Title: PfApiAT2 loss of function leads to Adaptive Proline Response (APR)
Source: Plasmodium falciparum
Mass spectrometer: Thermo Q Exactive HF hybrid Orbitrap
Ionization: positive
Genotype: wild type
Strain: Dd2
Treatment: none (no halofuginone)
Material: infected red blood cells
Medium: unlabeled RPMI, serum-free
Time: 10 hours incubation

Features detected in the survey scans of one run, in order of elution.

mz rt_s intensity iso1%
791.599 407 8.0e5 65
214.085 407 5.7e5 -
78.502 407 4.4e5 -
130.159 407 1.6e6 -
124.087 407 1.5e6 -
78.502 407 1.2e6 -
128.131 407 5.2e5 -
72.081 407 4.5e5 -
774.561 408 1.4e6 42
793.615 408 1.1e6 51
80.060 408 6.4e5 -
772.546 408 4.9e5 61
779.598 408 3.8e5 49
765.584 408 1.1e6 47
78.614 408 7.2e5 -
164.092 408 5.3e5 -
788.542 408 5.2e5 45
798.562 408 4.1e5 54
78.279 408 3.0e5 -
137.046 408 2.9e5 -
102.128 408 1.1e6 -
726.503 408 3.3e5 50
101.071 408 1.2e6 -
173.130 409 1.3e6 -
147.076 409 2.1e6 -
616.175 409 2.1e6 40
138.127 409 1.2e6 -
260.106 409 1.2e6 10
182.985 409 8.7e5 -
371.326 409 8.7e5 24
386.326 409 8.7e5 -
104.107 409 7.7e5 -
141.958 409 6.6e5 -
398.326 409 5.6e5 23
186.215 409 3.0e5 -
796.545 409 2.9e5 -
102.128 410 1.4e6 -
130.050 410 4.6e5 8
173.130 410 2.7e6 -
175.140 411 2.5e6 -
776.578 411 1.0e6 50
778.593 411 7.4e5 -
210.050 411 4.1e5 15
700.487 411 3.0e5 56
127.125 411 1.9e6 3
102.128 412 1.5e6 -
218.100 412 1.2e6 11
157.110 412 4.0e5 -
214.079 412 3.5e5 -
564.358 412 3.5e5 34
102.128 413 1.5e6 -
182.985 413 7.0e5 -
107.070 413 3.1e5 -
147.076 414 2.7e6 6
372.310 414 8.3e5 21
83.060 414 6.0e5 -
104.107 414 1.0e6 5
141.958 414 6.3e5 -
188.228 414 3.6e5 -
118.065 414 7.8e5 -
87.055 414 3.3e5 -
101.071 415 2.8e6 -
139.131 415 2.2e6 -
284.331 415 2.0e6 20
202.216 415 1.5e6 -
83.060 415 8.2e5 -
104.107 415 8.1e5 7
130.097 415 6.6e5 -
231.170 415 5.3e5 12
102.128 415 1.9e6 -
118.086 415 3.7e5 -
72.081 416 5.7e5 -
83.060 416 8.3e5 7
230.140 416 4.9e5 14
164.092 416 3.7e5 -
165.054 417 1.0e6 -
136.075 417 5.8e5 10
288.289 417 3.4e5 -
72.081 417 5.2e5 -
129.139 417 9.5e5 -
226.045 417 4.0e5 -
83.060 418 8.0e5 -
147.168 418 6.0e5 -
146.980 418 3.1e5 -
704.485 418 5.8e5 -
365.277 418 4.0e5 22
186.213 418 3.6e5 -
292.132 419 7.1e5 17
186.215 419 3.4e5 -
343.295 419 1.1e6 -
102.128 419 1.4e6 -
72.081 419 5.8e5 -
231.116 419 6.0e5 -
118.065 420 7.5e5 -
203.223 420 2.8e6 12
247.166 420 3.3e5 -
83.060 420 7.0e5 -
144.982 420 6.8e5 -
90.091 420 3.4e5 -
132.102 421 6.4e5 -
75.100 421 1.1e6 -
118.065 421 7.3e5 -
90.977 421 4.0e5 -
90.091 422 5.1e5 -
150.127 422 4.6e5 14
72.081 422 4.5e5 -
87.055 423 2.9e5 -
165.113 423 1.1e6 -
184.073 424 7.2e5 8
147.076 425 1.7e6 5
101.071 425 1.4e6 -
799.667 425 4.6e5 -
700.451 425 1.0e6 36
694.464 425 8.9e5 42
608.385 425 3.1e5 31
214.080 425 4.0e5 -
165.113 426 2.0e6 -
785.651 426 1.7e6 48
676.453 427 2.0e6 40
176.066 427 1.3e6 8
698.435 427 4.6e5 -
147.076 427 1.2e6 -
101.071 427 1.1e6 -
192.159 427 7.0e5 13
692.448 427 3.1e5 37
783.636 428 3.7e5 -
163.133 428 1.6e6 -
664.454 429 1.2e6 37
124.087 429 8.1e5 -
118.123 429 3.6e5 -
129.139 429 9.2e5 -
102.128 430 1.4e6 10
118.065 430 7.1e5 -
150.058 430 1.1e6 -
757.620 430 4.9e5 57
133.032 430 3.4e5 -
666.433 432 2.4e6 33
75.100 432 1.7e6 -
672.420 432 2.1e6 39
102.128 432 1.4e6 -
124.087 432 8.3e5 -
72.270 432 5.8e5 -
122.081 432 4.7e5 -
118.123 432 4.2e5 -
662.438 432 3.1e5 -
182.985 433 3.6e5 -
731.605 433 1.6e6 49
75.100 433 1.6e6 -
753.586 433 3.0e5 45
706.589 434 7.6e5 30
729.589 434 2.1e6 45
86.096 434 1.7e6 -
102.128 434 1.3e6 -
163.133 434 1.5e6 -
260.124 434 3.5e5 -
104.107 435 5.4e5 -
751.570 435 4.9e5 49
176.066 435 4.6e5 -
652.414 435 3.2e5 48
78.174 435 4.8e5 -
83.060 435 4.2e5 -
118.065 436 7.0e5 -
717.589 436 7.6e5 40
141.958 436 3.5e5 -
214.081 436 3.2e5 -
102.128 436 1.1e6 -
636.422 437 1.5e6 30
78.174 437 1.3e6 -
78.172 437 5.7e5 -
343.787 437 3.0e5 -
184.073 437 1.5e6 6
78.285 437 5.4e5 -
80.616 437 4.6e5 -
104.107 438 1.6e6 -
343.285 438 6.1e5 -
658.404 438 5.0e5 -
442.260 438 3.1e5 -
80.616 438 5.5e5 -
726.057 439 3.6e5 -
723.540 439 2.8e6 50
689.557 439 1.0e6 41
791.527 439 9.2e5 47
123.092 439 5.1e5 -
675.542 440 3.6e5 -
711.539 440 1.5e6 44
779.526 440 6.5e5 33
247.144 440 5.7e5 -
269.125 441 2.2e6 -
697.524 441 1.4e6 37
295.941 441 6.6e5 -
772.854 441 4.3e5 -
704.866 441 5.7e5 -
78.095 441 4.9e5 -
765.511 441 6.5e5 42
238.067 441 5.4e5 -
220.167 441 3.5e5 -
270.129 442 4.2e5 -
736.856 442 2.7e6 -
737.357 442 7.6e5 -
636.879 442 7.2e5 -
